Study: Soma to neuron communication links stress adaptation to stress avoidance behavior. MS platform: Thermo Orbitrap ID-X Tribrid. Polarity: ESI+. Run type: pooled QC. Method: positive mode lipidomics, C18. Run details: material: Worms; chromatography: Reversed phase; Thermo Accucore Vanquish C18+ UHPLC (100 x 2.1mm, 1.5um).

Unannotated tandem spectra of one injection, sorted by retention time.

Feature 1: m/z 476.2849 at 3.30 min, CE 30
ABUNDANT: [433.2310]
LESS ABUNDANT: [120.9659,276.2466,313.2715,395.3974,415.2224,434.2379]

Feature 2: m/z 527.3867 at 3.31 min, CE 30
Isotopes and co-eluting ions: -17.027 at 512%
ABUNDANT: [104.1068,184.0732]
LOW ABUNDANCE: [86.0965,89.0592,345.3289,510.3831,527.3871]

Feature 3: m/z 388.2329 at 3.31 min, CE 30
ABUNDANT: [64.0444,88.1120,113.9571,122.8441,184.0734]

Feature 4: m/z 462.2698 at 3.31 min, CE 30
ABUNDANT: [50.0158,87.0449,88.1128,132.8578]

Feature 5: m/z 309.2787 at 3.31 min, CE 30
ABUNDANT: [67.0244,94.8792,109.1008,123.0806]

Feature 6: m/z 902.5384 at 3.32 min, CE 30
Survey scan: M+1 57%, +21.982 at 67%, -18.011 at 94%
ABUNDANT: [184.0732]
LOW ABUNDANCE: [104.1072,124.9999,185.0768]

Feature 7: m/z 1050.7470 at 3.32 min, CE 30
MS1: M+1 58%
ABUNDANT: [184.0733,530.4027]
LESS ABUNDANT: [125.8996,185.0761,312.7269,409.6521,500.2303,522.3561,523.3615,524.3638,529.4014,687.4696]

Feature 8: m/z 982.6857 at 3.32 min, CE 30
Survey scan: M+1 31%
ABUNDANT: [104.1070,184.0740,529.3966]
LESS ABUNDANT: [172.8767,275.8070,331.0883,448.2491,699.1747]

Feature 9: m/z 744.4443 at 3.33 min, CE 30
ABUNDANT: [184.0731]
LOW ABUNDANCE: [99.9877,104.1069,678.0444]

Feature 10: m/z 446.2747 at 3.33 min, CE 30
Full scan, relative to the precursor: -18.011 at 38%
ABUNDANT: [51.8948,60.9370,64.0203,88.1119,215.8451]

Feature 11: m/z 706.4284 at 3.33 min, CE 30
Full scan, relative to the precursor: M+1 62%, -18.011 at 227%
ABUNDANT: [184.0732]
LOW ABUNDANCE: [181.0532,335.2696,706.4312]

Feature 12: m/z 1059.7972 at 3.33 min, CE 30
ABUNDANT: [184.0733,530.4033,531.4036]
LESS ABUNDANT: [118.8366,185.0764,422.8696,529.3996]

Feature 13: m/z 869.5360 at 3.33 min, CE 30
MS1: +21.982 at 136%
ABUNDANT: [184.0733]
LOW ABUNDANCE: [102.0487,124.9999,185.0770,214.8175,446.4950,869.5415]

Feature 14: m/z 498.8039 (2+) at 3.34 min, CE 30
ABUNDANT: [123.1167,202.1066,216.1234,264.6669,284.6826,285.1825,391.7447,699.4012]
LESS ABUNDANT: [120.0695,123.0424,125.4044,136.3508,143.0161,392.2414,409.4966,498.8050]

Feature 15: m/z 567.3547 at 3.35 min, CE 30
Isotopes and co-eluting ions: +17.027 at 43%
ABUNDANT: [88.1121,104.1071,108.8605,130.8602]

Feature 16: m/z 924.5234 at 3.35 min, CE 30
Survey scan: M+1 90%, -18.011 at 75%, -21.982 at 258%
ABUNDANT: [184.0731]
LOW ABUNDANCE: [124.9998,144.1021,185.0758,216.1245,234.1250,517.3606,741.4555,901.7609]

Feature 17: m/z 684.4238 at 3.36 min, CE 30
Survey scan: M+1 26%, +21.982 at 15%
ABUNDANT: [184.0730]
LOW ABUNDANCE: [86.0969,123.0801,185.0751,244.1222,383.0935]

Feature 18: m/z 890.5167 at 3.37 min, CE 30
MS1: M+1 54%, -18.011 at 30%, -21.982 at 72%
ABUNDANT: [184.0732]
LOW ABUNDANCE: [124.9996,185.0765,707.4500]

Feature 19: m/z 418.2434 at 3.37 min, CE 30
ABUNDANT: [81.8993,83.0850,88.1122,97.0642,113.0599,139.0171]

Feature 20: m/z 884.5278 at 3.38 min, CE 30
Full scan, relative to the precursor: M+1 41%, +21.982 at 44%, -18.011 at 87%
ABUNDANT: [184.0732]
LOW ABUNDANCE: [124.9999,884.5292]

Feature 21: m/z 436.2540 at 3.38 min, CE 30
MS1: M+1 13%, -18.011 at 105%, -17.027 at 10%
ABUNDANT: [97.0644,99.0441,136.1577,164.1792,313.1944]

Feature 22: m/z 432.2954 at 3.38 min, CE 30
ABUNDANT: [56.4223,88.1118,119.0859,148.3880]
LESS ABUNDANT: [125.9179,150.3495]

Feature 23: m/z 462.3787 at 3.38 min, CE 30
ABUNDANT: [54.9115,88.1120,88.9541,95.9982,97.0644,99.0445,102.1278,113.0595,115.0743,123.0798,223.0645,431.0977]

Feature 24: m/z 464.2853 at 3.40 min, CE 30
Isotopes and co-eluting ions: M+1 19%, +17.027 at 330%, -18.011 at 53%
ABUNDANT: [88.1119,91.8590,127.0243,162.8308,178.9656,442.3238]

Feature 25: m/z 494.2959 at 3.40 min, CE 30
ABUNDANT: [58.0650,88.1118,88.9354,99.0438,339.2866]

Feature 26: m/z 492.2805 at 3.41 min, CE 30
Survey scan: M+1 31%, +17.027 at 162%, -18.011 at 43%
ABUNDANT: [59.0605,65.0427,88.1122,113.0600,277.3105,363.1714]

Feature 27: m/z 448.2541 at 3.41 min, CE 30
ABUNDANT: [88.1120,97.0645]
LESS ABUNDANT: [59.1792,65.2103,98.5993,99.0435]

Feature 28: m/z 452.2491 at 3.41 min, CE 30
ABUNDANT: [89.0598,123.1176,133.0860,146.8536,239.1501,289.2858]

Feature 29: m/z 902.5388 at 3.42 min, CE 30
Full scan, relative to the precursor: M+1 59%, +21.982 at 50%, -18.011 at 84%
ABUNDANT: [184.0732]
LOW ABUNDANCE: [124.9999,185.0774]

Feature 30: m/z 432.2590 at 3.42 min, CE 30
ABUNDANT: [88.1117,119.0860]
LESS ABUNDANT: [97.0654,101.0596]
